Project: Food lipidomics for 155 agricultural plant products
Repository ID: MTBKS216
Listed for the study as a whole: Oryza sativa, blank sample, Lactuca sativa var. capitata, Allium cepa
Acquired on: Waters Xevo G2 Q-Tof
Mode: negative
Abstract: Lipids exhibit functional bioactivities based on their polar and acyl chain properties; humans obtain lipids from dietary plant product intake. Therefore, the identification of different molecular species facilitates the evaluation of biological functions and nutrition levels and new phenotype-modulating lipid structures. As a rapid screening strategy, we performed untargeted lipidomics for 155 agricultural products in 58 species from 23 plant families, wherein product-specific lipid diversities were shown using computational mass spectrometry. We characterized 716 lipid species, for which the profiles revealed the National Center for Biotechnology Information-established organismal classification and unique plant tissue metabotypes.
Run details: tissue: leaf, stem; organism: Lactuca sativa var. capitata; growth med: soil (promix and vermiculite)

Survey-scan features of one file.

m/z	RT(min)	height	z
869.629	5.50	3.1e2	-
880.631	5.50	2.8e2	-
802.589	5.50	2.5e2	-
1015.558	5.50	1.8e2	-
826.609	5.51	2.0e2	-
322.715	5.51	1.9e2	-
981.530	5.52	4.5e2	-
109.037	5.52	4.4e2	-
137.008	5.52	3.7e2	-
1081.404	5.52	2.4e2	-
983.539	5.54	4.7e2	-
1004.562	5.54	3.2e2	-
980.540	5.54	2.8e2	-
142.884	5.54	2.6e2	-
953.540	5.56	5.8e2	-
961.560	5.56	4.2e2	-
930.499	5.56	4.0e2	-
1002.559	5.56	3.8e2	-
1009.549	5.56	3.8e2	-
990.575	5.56	3.7e2	-
967.555	5.56	2.5e2	-
826.682	5.56	2.1e2	-
169.876	5.56	1.9e2	-
1028.589	5.56	1.7e2	-
918.542	5.56	1.6e2	-
987.554	5.57	6.6e2	-
1006.521	5.57	6.5e2	1
962.551	5.57	3.6e2	-
219.851	5.57	2.6e2	-
320.715	5.57	2.5e2	-
1042.589	5.57	2.0e2	-
195.813	5.58	5.0e2	-
1003.556	5.58	4.9e2	-
197.807	5.58	4.7e2	-
957.531	5.58	4.5e2	-
320.719	5.58	2.7e2	-
199.802	5.58	2.0e2	-
1025.547	5.58	1.8e2	-
969.544	5.58	1.6e2	-
1005.541	5.59	5.0e2	-
691.440	5.59	2.1e2	-
864.656	5.59	1.9e2	-
885.615	5.59	1.8e2	-
842.610	5.60	4.6e2	-
705.587	5.60	4.2e2	-
676.581	5.60	3.3e2	-
814.560	5.60	1.8e2	-
668.621	5.61	3.8e2	-
702.602	5.61	2.2e2	-
893.643	5.62	5.5e2	-
637.591	5.62	5.0e2	-
638.620	5.62	4.3e2	-
697.483	5.62	2.8e2	-
675.586	5.62	2.1e2	-
182.835	5.63	1.9e2	-
951.522	5.64	4.5e2	-
144.878	5.64	3.2e2	-
1573.158	5.64	1.8e2	-
134.037	5.64	1.7e2	-
779.651	5.66	5.2e2	1
753.641	5.66	2.9e2	-
750.637	5.69	6.0e2	-
1400.231	5.69	5.5e2	-
782.628	5.69	2.2e2	-
976.742	5.71	6.8e2	1
127.052	5.74	2.0e2	-
1079.758	5.74	1.9e2	-
981.715	5.75	3.1e2	-
873.613	5.75	2.1e2	-
1027.730	5.75	1.7e2	-
909.699	5.77	6.1e2	-
1063.715	5.77	4.7e2	-
573.482	5.77	4.5e2	-
144.882	5.77	3.2e2	-
842.602	5.78	6.5e2	-
1075.763	5.78	3.4e2	-
868.611	5.78	2.9e2	-
856.613	5.78	2.4e2	-
1087.750	5.78	1.8e2	-
885.645	5.79	6.1e2	-
322.714	5.79	2.3e2	-
913.674	5.79	4.6e2	-
669.451	5.79	3.2e2	-
109.042	5.80	5.3e2	-
672.472	5.80	3.4e2	-
1125.712	5.80	3.4e2	-
935.699	5.80	2.8e2	-
694.468	5.80	2.0e2	-
922.599	5.80	2.5e2	-
695.466	5.80	5.9e2	-
1125.698	5.80	3.6e2	-
861.634	5.80	2.8e2	-
150.066	5.80	2.3e2	-
874.632	5.81	4.1e2	-
1008.750	5.81	4.0e2	-
199.804	5.81	3.6e2	-
134.039	5.81	2.1e2	-
1007.733	5.81	5.5e2	-
899.655	5.81	3.4e2	-
1142.736	5.81	2.6e2	-
1090.740	5.81	2.3e2	-
951.503	5.81	2.1e2	-
884.659	5.82	3.7e2	-
1122.758	5.82	2.3e2	-
859.623	5.82	4.8e2	-
1074.733	5.83	5.9e2	-
912.648	5.83	3.5e2	-
320.716	5.83	2.6e2	-
1002.755	5.83	1.6e2	-
1096.726	5.83	6.5e2	1
887.635	5.83	5.2e2	-
1008.739	5.83	3.2e2	-
1096.744	5.84	5.0e2	1
556.522	5.84	3.2e2	-
197.808	5.84	1.8e2	-
766.669	5.84	5.7e2	-
779.631	5.84	2.7e2	-
868.608	5.84	2.6e2	-
798.619	5.85	6.7e2	-
722.611	5.85	4.1e2	-
793.411	5.85	4.1e2	-
697.476	5.85	2.4e2	-
547.471	5.85	6.4e2	-
715.621	5.85	4.1e2	-
691.446	5.85	2.5e2	-
768.646	5.86	6.4e2	-
699.631	5.86	4.8e2	-
872.620	5.86	3.6e2	-
800.540	5.86	2.8e2	-
693.450	5.86	6.7e2	-
548.486	5.86	4.4e2	-
796.638	5.86	3.4e2	-
769.443	5.86	2.1e2	-
823.634	5.86	2.0e2	-
1221.816	5.86	2.0e2	-
106.038	5.86	1.8e2	-
800.638	5.87	3.5e2	-
910.679	5.87	2.3e2	-
847.625	5.88	4.9e2	1
939.536	5.88	4.1e2	1
952.742	5.88	3.3e2	-
940.699	5.88	2.6e2	-
688.604	5.88	2.3e2	-
735.532	5.88	2.0e2	-
954.700	5.88	1.6e2	-
485.286	5.88	2.3e2	-
814.652	5.88	2.0e2	-
828.583	5.88	1.7e2	-
822.654	5.88	1.7e2	-
886.663	5.90	5.4e2	-
897.672	5.90	5.3e2	-
768.654	5.90	4.6e2	-
123.054	5.90	2.9e2	-
954.524	5.90	1.7e2	-
793.621	5.90	4.6e2	-
951.528	5.90	2.8e2	-
782.595	5.90	2.5e2	-
758.635	5.91	6.6e2	-
750.640	5.91	4.3e2	-
754.621	5.91	3.6e2	-
669.460	5.91	2.9e2	-
804.631	5.91	2.5e2	-
548.476	5.91	1.9e2	-
863.651	5.91	1.7e2	-
754.652	5.92	4.7e2	-
802.561	5.92	3.0e2	-
803.574	5.94	4.7e2	-
887.676	5.94	2.2e2	-
779.663	5.95	4.3e2	-
861.649	5.95	4.2e2	-
1221.839	5.95	1.6e2	-
872.675	5.96	6.6e2	-
148.051	5.96	3.7e2	-
898.677	5.96	3.2e2	-
142.883	5.96	2.2e2	-
322.712	5.96	2.1e2	-
888.662	5.96	2.0e2	-
1125.704	5.96	2.0e2	-
697.485	5.96	1.7e2	-
766.629	5.96	1.7e2	-
926.666	5.98	2.0e2	-
672.470	5.98	1.9e2	-
695.460	5.99	6.1e2	-
912.673	5.99	4.7e2	-
969.603	5.99	1.5e2	-
938.551	6.00	4.1e2	-
913.665	6.00	3.6e2	-
1054.768	6.01	6.2e2	-
862.649	6.01	3.8e2	-
322.709	6.01	3.1e2	-
672.484	6.01	2.2e2	-
983.723	6.03	5.4e2	-
927.681	6.03	2.4e2	-
836.633	6.03	2.3e2	-
972.549	6.03	1.6e2	-
843.595	6.04	2.9e2	1
926.602	6.04	2.3e2	-
839.627	6.04	2.1e2	-
710.626	6.04	1.8e2	-
231.933	6.04	1.8e2	-
